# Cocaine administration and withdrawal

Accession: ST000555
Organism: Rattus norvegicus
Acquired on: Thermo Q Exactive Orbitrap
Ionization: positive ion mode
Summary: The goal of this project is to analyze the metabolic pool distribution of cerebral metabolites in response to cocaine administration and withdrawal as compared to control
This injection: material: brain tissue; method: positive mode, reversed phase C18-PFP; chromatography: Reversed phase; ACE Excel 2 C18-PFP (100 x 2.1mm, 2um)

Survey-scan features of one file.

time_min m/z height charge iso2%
3.67 952.5 3.2e4 - -
3.67 895.6 3.2e4 - -
3.68 392.9 1.3e5 - -
3.68 384.3 8.2e4 - -
3.68 403.8 7.1e4 - -
3.68 460.4 6.1e4 - -
3.68 345.2 5.7e4 - -
3.68 784.4 5.3e4 1 -
3.68 346.3 4.4e4 - -
3.68 121.1 3.5e4 - -
3.68 141.2 3.3e4 - -
3.68 402.0 6.8e4 - -
3.69 206.2 3.6e4 - -
3.70 820.4 6.6e4 - -
3.70 540.4 5.6e4 1 -
3.70 819.9 5.1e4 - -
3.70 220.1 5.0e4 - -
3.70 682.3 3.2e4 - -
3.70 184.1 5.2e4 - -
3.71 902.2 1.2e5 - -
3.71 901.4 9.4e4 - -
3.71 212.9 5.4e4 - -
3.71 787.6 5.1e4 - -
3.72 416.1 5.8e4 - -
3.72 866.5 5.5e4 - -
3.72 786.9 4.1e4 - -
3.73 805.6 6.2e4 1 -
3.73 373.1 5.6e4 - -
3.73 416.9 5.5e4 - -
3.73 290.0 4.3e4 - -
3.73 432.0 4.2e4 1 -
3.73 794.1 3.3e4 - -
3.73 461.4 3.2e4 - -
3.73 414.8 1.5e5 - -
3.73 415.9 1.0e5 - -
3.73 396.0 9.6e4 - -
3.73 828.4 9.3e4 1 -
3.73 394.2 9.0e4 - -
3.73 312.6 8.4e4 - -
3.73 359.1 8.3e4 - -
